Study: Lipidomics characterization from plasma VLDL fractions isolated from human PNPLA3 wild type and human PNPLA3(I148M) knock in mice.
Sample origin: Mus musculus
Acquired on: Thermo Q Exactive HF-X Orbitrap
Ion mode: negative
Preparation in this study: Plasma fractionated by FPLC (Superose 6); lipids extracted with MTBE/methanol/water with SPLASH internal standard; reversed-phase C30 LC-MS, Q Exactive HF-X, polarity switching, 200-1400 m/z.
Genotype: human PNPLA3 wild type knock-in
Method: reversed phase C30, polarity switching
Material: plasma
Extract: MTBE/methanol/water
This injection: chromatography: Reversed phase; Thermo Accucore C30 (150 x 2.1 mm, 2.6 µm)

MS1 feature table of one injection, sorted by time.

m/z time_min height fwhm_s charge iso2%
623.5993 20.44 7.9e4 14 - -
253.0893 20.44 7.5e4 8 - -
557.8342 20.44 6.8e4 5 - -
582.8812 20.44 5.7e4 18 - -
362.9414 20.46 8.7e4 18 - -
737.5817 20.46 7.8e4 23 - -
439.8890 20.46 7.7e4 22 - -
522.9110 20.47 1.0e5 17 - -
276.1038 20.47 8.6e4 11 - -
457.3893 20.47 8.2e4 10 - -
506.8722 20.47 7.7e4 33 - -
854.9619 20.47 7.0e4 5 - -
649.6517 20.47 6.2e4 5 - -
257.1255 20.49 8.8e4 11 - -
221.1542 20.49 8.1e4 18 - -
387.1637 20.49 6.5e4 8 - -
500.9067 20.50 1.1e5 23 - -
249.2138 20.50 1.0e5 18 - -
455.4113 20.50 1.0e5 6 - -
396.8916 20.50 7.9e4 15 - -
542.4859 20.50 6.7e4 7 - -
995.8798 20.51 1.5e5 3 - -
294.1795 20.51 1.3e5 22 - -
548.8828 20.51 9.6e4 17 - -
300.9758 20.51 9.1e4 7 - -
346.9973 20.53 1.0e5 15 - -
595.5681 20.54 1.4e5 68 - -
358.0859 20.54 8.9e4 7 - -
285.9674 20.54 6.9e4 13 - -
510.8827 20.56 7.3e4 7 - -
480.9599 20.56 6.8e4 9 - -
421.9426 20.56 6.4e4 11 - -
372.1270 20.57 8.6e4 16 - -
608.8463 20.57 8.3e4 7 - -
552.5449 20.57 7.7e4 19 - -
212.9108 20.57 5.9e4 5 - -
535.9355 20.59 5.9e4 9 - -
618.8675 20.60 1.1e5 12 - -
427.1564 20.60 9.8e4 42 - -
656.8235 20.60 6.2e4 7 - -
534.9306 20.60 6.0e4 8 - -
472.9126 20.60 5.7e4 7 - -
468.4514 20.62 5.0e4 8 - -
249.0230 20.63 9.8e4 14 - -
838.9491 20.63 8.5e4 6 - -
300.9761 20.63 8.2e4 13 - -
247.0941 20.63 7.3e4 6 - -
348.8697 20.65 2.2e5 7 - -
317.0968 20.65 1.8e5 9 - -
269.1401 20.65 7.5e4 5 - -
538.9263 20.65 7.5e4 10 - -
397.3688 20.66 1.1e5 46 - -
594.9634 20.66 9.8e4 15 - -
504.8765 20.66 8.9e4 7 - -
342.0535 20.66 8.4e4 46 - -
294.1794 20.66 8.2e4 5 - -
227.1151 20.66 7.2e4 8 - -
243.0603 20.68 1.1e5 18 - -
460.8919 20.68 6.4e4 5 - -
649.6517 20.68 6.2e4 6 - -
315.1427 20.69 6.6e4 23 - -
361.1485 20.69 6.2e4 5 - -
286.1163 20.71 8.9e4 30 - -
208.0725 20.72 9.2e4 21 - -
696.6594 20.72 7.9e4 7 - -
539.5055 20.72 7.8e4 15 - -
604.8512 20.72 7.1e4 12 - -
239.0736 20.72 6.1e4 5 - -
536.9291 20.75 6.2e4 4 - -
489.9306 20.76 6.1e4 10 - -
720.5901 20.76 5.3e4 9 - -
317.9658 20.78 8.7e4 32 - -
262.0752 20.79 1.9e5 6 - -
257.9395 20.79 1.2e5 36 - -
505.9037 20.79 8.5e4 16 - -
472.9363 20.81 1.4e5 25 - -
278.1109 20.81 9.5e4 16 - -
556.8715 20.81 8.8e4 46 - -
503.9068 20.81 6.9e4 12 - -
439.8892 20.82 1.2e5 21 - -
221.1544 20.82 9.9e4 46 - -
235.9192 20.82 7.3e4 7 - -
400.9097 20.82 6.3e4 10 - -
690.9555 20.84 1.9e5 126 - -
262.9895 20.84 1.8e5 14 - -
285.9673 20.84 1.3e5 11 - -
508.8941 20.84 1.1e5 33 - -
371.1690 20.84 8.4e4 30 - -
548.8829 20.84 7.9e4 22 - -
334.9977 20.84 5.6e4 6 - -
396.8917 20.85 1.4e5 12 - -
446.9064 20.85 1.4e5 27 - -
514.9216 20.85 1.3e5 26 - -
273.1206 20.85 1.2e5 81 - -
625.5769 20.85 1.0e5 58 - -
542.8553 20.85 1.0e5 21 - -
490.8590 20.85 9.7e4 24 - -
331.1128 20.85 9.4e4 61 - -
534.8667 20.85 8.8e4 7 - -
566.5606 20.85 8.7e4 16 - -
266.0750 20.85 8.5e4 5 - -
341.1584 20.85 7.9e4 9 - -
404.9294 20.85 7.5e4 6 - -
203.0204 20.85 6.5e4 21 - -
551.5415 20.87 1.7e5 83 - -
521.9141 20.87 1.7e5 14 - -
852.9644 20.87 1.6e5 16 - -
414.1247 20.87 1.3e5 23 - -
510.8820 20.87 1.2e5 17 - -
506.8725 20.87 1.1e5 43 - -
253.0891 20.87 9.3e4 12 - -
421.9427 20.87 9.1e4 17 - -
536.8849 20.87 8.5e4 7 - -
239.1293 20.87 8.5e4 17 - -
365.1350 20.87 7.9e4 12 - -
568.8907 20.87 7.6e4 7 - -
504.8793 20.87 7.4e4 6 - -
486.4230 20.87 7.0e4 8 - -
285.9093 20.87 6.6e4 8 - -
356.9784 20.87 6.2e4 19 - -
535.9354 20.88 1.2e5 10 - -
292.0903 20.88 1.2e5 55 - -
578.8698 20.88 1.0e5 10 - -
514.8935 20.88 9.7e4 9 - -
763.6046 20.88 8.9e4 17 - -
249.0331 20.88 8.3e4 5 - -
266.9104 20.88 8.1e4 24 - -
470.9132 20.88 7.7e4 17 - -
321.9441 20.88 6.9e4 4 - -
279.0098 20.88 6.7e4 12 - -
413.0905 20.89 2.1e5 14 - -
500.9067 20.89 1.4e5 27 - -
249.2141 20.89 1.3e5 10 - -
248.8304 20.89 1.3e5 39 - -
854.9615 20.89 9.7e4 25 - -
480.9604 20.89 7.9e4 22 - -
590.8317 20.89 6.9e4 10 - -
565.5572 20.91 2.0e5 52 - -
426.9512 20.91 9.4e4 42 - -
525.4709 20.91 7.9e4 21 - -
635.6363 20.91 7.2e4 6 - -
570.5172 20.91 6.8e4 6 - -
586.8379 20.92 1.2e5 50 - -
300.9761 20.92 8.8e4 9 - -
375.1524 20.92 8.5e4 5 - -
276.1038 20.92 7.7e4 5 - -
472.9122 20.92 7.2e4 16 - -
402.9851 20.92 6.5e4 16 - -
719.5872 20.94 1.3e5 40 - -
327.0927 20.94 8.1e4 7 - -
539.5054 20.94 7.9e4 11 - -
246.1212 20.94 7.1e4 7 - -
245.9889 20.94 6.5e4 7 - -
426.9853 20.95 1.0e5 38 - -
262.1238 20.95 1.0e5 28 - -
375.1642 20.95 8.0e4 11 - -
301.0768 20.95 7.9e4 11 - -
572.8224 20.95 5.7e4 7 - -
538.5293 20.95 5.3e4 6 - -
466.9447 20.97 1.1e5 46 - -
229.9374 20.97 7.2e4 7 - -
255.1095 20.97 6.0e4 6 - -
584.9058 20.98 8.5e4 11 - -
352.8541 21.00 1.1e5 10 - -
258.9164 21.00 1.0e5 10 - -
213.0990 21.00 9.1e4 50 - -
623.5993 21.00 8.5e4 24 - -
538.9265 21.00 7.0e4 10 - -
212.9108 21.00 6.6e4 8 - -
498.7850 21.01 2.1e5 6 - -
651.6308 21.01 8.1e4 11 - -
574.8849 21.03 6.2e4 9 - -
798.6070 21.04 9.2e4 12 - -
736.5862 21.06 1.1e5 85 - -
606.8490 21.06 9.7e4 11 - -
586.9032 21.06 9.6e4 16 - -
594.5920 21.06 7.9e4 8 - -
568.8913 21.06 7.9e4 14 - -
231.0487 21.06 7.8e4 13 - -
536.9293 21.06 7.6e4 12 - -
618.8676 21.06 7.5e4 14 - -
604.8502 21.06 5.4e4 7 - -
315.0819 21.07 9.0e4 3 - -
247.0941 21.07 8.8e4 24 - -
267.0105 21.07 6.6e4 7 - -
243.0604 21.09 9.6e4 13 - -
572.8880 21.09 9.4e4 14 - -
793.6291 21.09 8.4e4 12 - -
249.2134 21.13 9.8e4 8 - -
539.5056 21.13 6.9e4 7 - -
248.9492 21.14 2.2e5 10 - -
327.0927 21.14 1.1e5 10 - -
427.1064 21.14 7.4e4 19 - -
696.6591 21.16 1.2e5 21 - -
486.4236 21.16 6.9e4 12 - -
484.9549 21.17 1.8e5 20 - -
550.8802 21.19 1.9e5 22 - -
482.9578 21.19 1.5e5 24 - -
514.9216 21.19 1.1e5 20 - -
286.1165 21.19 1.1e5 10 - -
456.8979 21.19 1.1e5 64 - -
278.1109 21.19 9.6e4 18 - -
504.8794 21.19 6.7e4 6 - -
276.1039 21.19 6.6e4 10 - -
530.9352 21.19 6.3e4 7 - -
211.1340 21.19 5.5e4 7 - -
590.8322 21.19 5.5e4 7 - -
556.8719 21.20 1.4e5 8 - -
224.8908 21.20 1.3e5 11 - -
249.1198 21.20 1.2e5 5 - -
244.1067 21.20 1.1e5 47 - -
486.9521 21.20 1.0e5 39 - -
280.9311 21.20 9.8e4 10 - -
582.8815 21.20 9.6e4 9 - -
457.1669 21.20 8.5e4 38 - -
208.0725 21.20 7.9e4 29 - -
508.8696 21.20 7.0e4 8 - -
421.9425 21.22 1.5e5 13 - -
514.8941 21.22 1.4e5 15 - -
367.9069 21.22 1.2e5 27 - -
715.6144 21.22 9.3e4 19 - -
737.5821 21.22 9.1e4 55 - -
364.8784 21.22 9.1e4 10 - -
763.6050 21.22 8.4e4 8 - -
557.9173 21.22 8.4e4 10 - -
444.8920 21.22 7.0e4 8 - -
265.9507 21.22 6.9e4 5 - -
386.1299 21.23 1.4e5 44 - -
248.8298 21.23 1.1e5 14 - -
402.9853 21.23 1.1e5 9 - -
315.1035 21.23 1.0e5 44 - -
414.9850 21.23 9.8e4 10 - -
266.0750 21.23 9.6e4 17 - -
342.0535 21.23 9.4e4 25 - -
415.9245 21.23 8.8e4 6 - -
393.9433 21.23 8.3e4 5 - -
248.8900 21.23 7.7e4 11 - -
566.8928 21.23 6.7e4 4 - -
313.0465 21.24 1.8e5 15 - -
287.0695 21.24 1.8e5 17 - -
308.9164 21.24 1.4e5 9 - -
535.9352 21.24 1.3e5 8 - -
376.9042 21.24 1.3e5 12 - -
396.8913 21.24 1.2e5 12 - -
400.1087 21.24 1.2e5 19 - -
578.8696 21.24 1.1e5 11 - -
213.0990 21.24 9.8e4 24 - -
358.0857 21.24 9.4e4 13 - -
246.1211 21.24 8.2e4 20 - -
294.0975 21.24 7.7e4 7 - -
243.1027 21.24 7.4e4 11 - -
570.5172 21.24 7.0e4 8 - -
375.1525 21.24 6.7e4 7 - -
227.1150 21.24 6.2e4 12 - -
446.9064 21.26 2.1e5 13 - -
362.9416 21.26 1.8e5 5 - -
294.9534 21.26 1.6e5 17 - -
346.9975 21.26 1.6e5 10 - -
401.9258 21.26 1.5e5 10 - -
489.9304 21.26 1.4e5 10 - -
439.8890 21.26 1.3e5 14 - -
314.1089 21.26 1.3e5 38 - -
469.9139 21.26 1.3e5 14 - -
264.9344 21.26 1.2e5 22 - -
468.8974 21.26 1.2e5 5 - -
344.0910 21.26 1.1e5 21 - -
296.8902 21.26 1.1e5 8 - -
404.9293 21.26 1.1e5 10 - -
507.8768 21.26 1.1e5 14 - -
402.8853 21.26 1.1e5 14 - -
514.4549 21.26 1.1e5 39 - -
536.8853 21.26 1.1e5 15 - -
332.9225 21.26 9.9e4 6 - -
357.0776 21.26 9.9e4 11 - -
357.2286 21.26 8.8e4 6 - -
301.0768 21.26 8.1e4 12 - -
329.0713 21.26 8.0e4 5 - -
282.0871 21.26 7.1e4 8 - -
204.9701 21.27 2.0e5 11 - -
212.9876 21.27 1.9e5 9 - -
510.8825 21.27 1.8e5 11 - -
333.9385 21.27 1.7e5 9 - -
384.0835 21.27 1.4e5 11 - -
343.9259 21.27 1.3e5 10 - -
257.1259 21.27 1.2e5 10 - -
274.9768 21.27 1.0e5 10 - -
427.1562 21.27 9.8e4 19 - -
854.9612 21.27 9.6e4 25 - -
239.1293 21.27 8.7e4 17 - -
286.0269 21.27 8.4e4 16 - -
356.9804 21.27 8.2e4 22 - -
435.8946 21.27 8.1e4 8 - -
646.8566 21.27 8.0e4 10 - -
208.0494 21.27 7.9e4 4 - -
334.9975 21.27 7.7e4 12 - -
656.8861 21.29 1.7e5 16 - -
321.9440 21.29 1.4e5 10 - -
458.8949 21.29 1.3e5 14 - -
329.1585 21.29 1.2e5 25 - -
236.1056 21.29 1.2e5 28 - -
249.0229 21.29 1.2e5 42 - -
492.8561 21.29 1.1e5 55 - -
331.1128 21.29 1.0e5 59 - -
279.0096 21.29 9.6e4 8 - -
537.9013 21.29 9.0e4 9 - -
303.1318 21.29 8.6e4 12 - -
534.8668 21.29 8.0e4 6 - -
481.3319 21.29 7.8e4 6 - -
341.1584 21.29 7.5e4 17 - -
702.5879 21.29 6.2e4 17 - -
736.5859 21.30 1.1e5 11 - -
365.1350 21.30 1.0e5 19 - -
542.4862 21.30 9.1e4 14 - -
400.9097 21.30 8.7e4 10 - -
525.9064 21.30 7.6e4 7 - -
313.1633 21.30 6.3e4 8 - -
588.8354 21.32 1.2e5 23 - -
247.7948 21.32 1.0e5 54 - -
724.6900 21.32 8.0e4 10 - -
743.5960 21.33 1.2e5 34 - -
294.1794 21.33 1.2e5 60 - -
304.1264 21.33 9.1e4 8 - -
253.0891 21.33 9.0e4 4 - -
269.1402 21.33 8.0e4 14 - -
238.0078 21.33 7.4e4 7 - -
536.8643 21.35 2.0e5 25 - -
375.1644 21.35 9.3e4 11 - -
228.9938 21.35 7.7e4 4 - -
524.5138 21.35 6.8e4 7 - -
593.5885 21.36 1.7e5 52 - -
548.8827 21.36 1.1e5 9 - -
383.1187 21.36 6.5e4 7 - -
249.1167 21.38 1.2e5 11 - -
230.0414 21.38 8.4e4 41 - -
719.5873 21.39 1.1e5 19 - -
793.6302 21.39 9.6e4 9 - -
651.6308 21.39 9.4e4 22 - -
635.6360 21.39 9.0e4 27 - -
538.9264 21.39 6.6e4 11 - -
567.5377 21.39 6.2e4 8 - -
243.0603 21.40 9.2e4 21 - -
426.9849 21.40 8.5e4 6 - -
229.1085 21.40 6.3e4 20 - -
570.8903 21.42 1.0e5 11 - -
525.4714 21.42 7.5e4 20 - -
508.8940 21.44 1.0e5 39 - -
574.8849 21.44 8.2e4 14 - -
385.1344 21.44 7.7e4 6 - -
756.9453 21.44 6.6e4 6 - -
344.0910 21.44 6.0e4 5 - -
798.6069 21.45 1.0e5 16 - -
266.9104 21.45 7.6e4 14 - -
345.9829 21.45 6.5e4 7 - -
594.5917 21.47 8.3e4 15 - -
620.8645 21.48 1.1e5 15 - -
572.8877 21.49 1.2e5 54 - -
357.1153 21.51 1.6e5 11 - -
286.1161 21.51 7.9e4 9 - -
618.8676 21.51 7.3e4 18 - -
840.9452 21.51 6.2e4 9 - -
457.1671 21.51 5.8e4 10 - -
212.9876 21.53 6.6e4 6 - -
1011.8722 21.53 5.4e4 5 - -
348.8698 21.54 1.7e5 11 - -
362.8761 21.54 8.7e4 10 - -
586.9038 21.54 8.6e4 12 - -
257.9395 21.55 1.0e5 55 - -
257.1255 21.57 8.2e4 5 - -
470.9138 21.57 6.2e4 7 - -
429.1357 21.58 8.1e4 10 - -
446.9062 21.60 9.9e4 34 - -
482.4666 21.60 8.7e4 15 - -
247.0941 21.60 8.3e4 20 - -
486.9522 21.60 8.2e4 15 - -
426.9512 21.61 1.0e5 23 - -
584.8410 21.61 8.8e4 15 - -
255.1100 21.61 7.6e4 12 - -
506.8727 21.61 7.2e4 24 - -
342.0533 21.61 6.7e4 12 - -
457.3890 21.63 1.6e5 16 - -
236.1055 21.63 1.2e5 31 - -
358.0859 21.63 1.0e5 38 - -
243.1174 21.63 9.3e4 8 - -
454.4353 21.63 9.2e4 17 - -
228.9940 21.63 8.0e4 13 - -
469.9139 21.63 7.8e4 9 - -
301.5265 21.63 6.6e4 21 - -
212.9877 21.64 1.3e5 12 - -
249.1496 21.64 1.2e5 17 - -
535.9352 21.64 1.1e5 9 - -
458.8947 21.64 1.1e5 39 - -
249.1164 21.64 1.1e5 20 - -
290.1107 21.64 9.3e4 11 - -
421.9423 21.64 9.2e4 8 - -
285.9674 21.64 8.9e4 6 - -
489.9298 21.64 8.8e4 9 - -
490.8587 21.64 7.9e4 10 - -
334.9977 21.64 7.4e4 4 - -
677.6823 21.64 7.4e4 14 - -
237.0875 21.64 7.2e4 11 - -
